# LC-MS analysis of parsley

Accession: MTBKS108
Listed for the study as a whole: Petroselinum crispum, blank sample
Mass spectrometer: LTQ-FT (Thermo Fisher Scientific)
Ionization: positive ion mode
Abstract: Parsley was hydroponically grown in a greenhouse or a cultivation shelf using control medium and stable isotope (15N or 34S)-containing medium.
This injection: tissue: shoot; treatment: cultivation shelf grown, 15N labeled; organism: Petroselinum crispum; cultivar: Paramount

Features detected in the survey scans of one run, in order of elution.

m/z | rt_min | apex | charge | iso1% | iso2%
353.2682 | 71.69 | 1.1e5 | 1 | 25 | -
552.9090 | 71.69 | 4.4e4 | - | - | -
715.3297 | 71.72 | 7.6e4 | 1 | 36 | -
1370.7669 | 71.72 | 6.4e4 | 1 | 70 | 28
730.2853 | 71.72 | 4.4e4 | 1 | 47 | -
694.3776 | 71.72 | 3.6e4 | - | - | -
515.3211 | 71.75 | 1.1e5 | 1 | 29 | -
699.3554 | 71.75 | 9.7e4 | 1 | 39 | -
1353.7408 | 71.75 | 3.8e4 | 1 | 62 | 34
704.3336 | 71.78 | 4.1e4 | 2 | 83 | -
696.3467 | 71.78 | 4.1e4 | 2 | 78 | -
691.1113 | 71.90 | 3.7e4 | - | - | -
614.3474 | 72.31 | 3.5e4 | - | - | -
587.2428 | 72.40 | 3.6e4 | 1 | 40 | -
432.2377 | 72.48 | 1.1e5 | 1 | 24 | -
409.1619 | 72.48 | 3.8e4 | 1 | 26 | -
307.2265 | 72.88 | 3.4e4 | - | - | -
973.5725 | 72.91 | 1.1e5 | 1 | 62 | 13
506.2631 | 72.91 | 4.5e4 | 2 | 68 | -
253.0820 | 72.96 | 9.3e4 | 1 | 16 | -
955.5613 | 72.96 | 6.5e4 | 1 | 45 | -
552.9105 | 72.96 | 5.5e4 | - | - | -
995.5546 | 72.98 | 1.1e5 | 1 | 47 | 17
1011.5271 | 73.01 | 5.9e4 | 1 | 64 | 21
691.1105 | 73.04 | 1.3e5 | - | - | -
502.6297 | 73.04 | 9.4e4 | - | - | -
1105.7532 | 73.04 | 6.0e4 | - | - | -
394.9259 | 73.04 | 6.0e4 | - | - | -
460.7451 | 73.04 | 5.2e4 | - | - | -
368.5972 | 73.04 | 4.8e4 | - | - | -
425.3044 | 73.04 | 4.5e4 | - | - | -
614.3116 | 73.04 | 4.5e4 | - | - | -
253.0792 | 73.04 | 3.8e4 | - | - | -
552.8993 | 73.06 | 1.3e5 | - | - | -
789.8379 | 73.06 | 7.6e4 | - | - | -
394.9308 | 73.06 | 5.7e4 | - | - | -
921.4698 | 73.06 | 5.0e4 | - | - | -
739.3680 | 73.06 | 4.7e4 | 1 | 45 | -
425.3098 | 73.06 | 4.2e4 | - | - | -
253.0883 | 73.09 | 8.0e4 | 1 | 27 | -
502.6238 | 73.09 | 5.1e4 | - | - | -
510.2750 | 73.09 | 4.3e4 | - | - | -
394.9220 | 73.09 | 3.7e4 | - | - | -
552.8753 | 73.09 | 3.7e4 | - | - | -
691.1226 | 73.11 | 1.3e5 | - | - | -
677.3737 | 73.11 | 8.4e4 | 1 | 38 | -
253.0792 | 73.11 | 5.8e4 | 1 | 30 | -
524.1373 | 73.11 | 4.6e4 | 2 | 71 | -
460.7510 | 73.11 | 4.5e4 | - | - | -
614.7391 | 73.14 | 1.3e5 | - | - | -
967.4171 | 73.14 | 1.3e5 | - | - | -
560.3233 | 73.14 | 1.2e5 | - | - | -
747.0906 | 73.14 | 1.2e5 | - | - | -
502.6515 | 73.14 | 1.1e5 | - | - | -
748.6440 | 73.14 | 1.1e5 | - | - | -
1124.1125 | 73.14 | 1.0e5 | - | - | -
959.6812 | 73.14 | 1.0e5 | - | - | -
1127.6332 | 73.14 | 1.0e5 | - | - | -
677.0200 | 73.14 | 9.4e4 | - | - | -
839.1668 | 73.14 | 7.8e4 | - | - | -
1125.8696 | 73.14 | 7.4e4 | - | - | -
518.0909 | 73.14 | 6.7e4 | - | - | -
694.3997 | 73.14 | 6.0e4 | - | - | -
483.7205 | 73.14 | 5.9e4 | - | - | -
368.6134 | 73.14 | 5.7e4 | - | - | -
481.7787 | 73.14 | 5.7e4 | - | - | -
482.1012 | 73.14 | 5.6e4 | - | - | -
966.1192 | 73.14 | 5.5e4 | - | - | -
483.0715 | 73.14 | 5.3e4 | - | - | -
560.7596 | 73.14 | 5.1e4 | - | - | -
674.4833 | 73.14 | 4.6e4 | - | - | -
520.3371 | 73.14 | 4.3e4 | - | - | -
1118.8725 | 73.14 | 4.3e4 | - | - | -
960.9622 | 73.14 | 4.1e4 | - | - | -
561.6344 | 73.14 | 4.1e4 | - | - | -
957.1301 | 73.14 | 4.0e4 | - | - | -
562.5120 | 73.14 | 4.0e4 | - | - | -
516.2339 | 73.14 | 3.9e4 | - | - | -
480.8136 | 73.14 | 3.9e4 | - | - | -
449.9418 | 73.14 | 3.5e4 | - | - | -
1120.6138 | 73.17 | 1.2e5 | - | - | -
561.1966 | 73.17 | 1.2e5 | - | - | -
516.9752 | 73.17 | 1.2e5 | - | - | -
673.2221 | 73.17 | 1.1e5 | - | - | -
562.0729 | 73.17 | 1.1e5 | - | - | -
502.6445 | 73.17 | 1.1e5 | - | - | -
789.8563 | 73.17 | 1.0e5 | - | - | -
675.7493 | 73.17 | 1.0e5 | - | - | -
612.6471 | 73.17 | 9.8e4 | - | - | -
518.4640 | 73.17 | 9.5e4 | - | - | -
481.1349 | 73.17 | 9.0e4 | - | - | -
394.9403 | 73.17 | 8.2e4 | - | - | -
1122.3602 | 73.17 | 7.8e4 | - | - | -
613.6911 | 73.17 | 7.7e4 | - | - | -
518.8376 | 73.17 | 7.5e4 | - | - | -
847.0641 | 73.17 | 7.5e4 | - | - | -
846.0688 | 73.17 | 7.2e4 | - | - | -
610.5692 | 73.17 | 6.4e4 | - | - | -
563.8332 | 73.17 | 6.3e4 | - | - | -
519.5863 | 73.17 | 6.1e4 | 2 | 63 | -
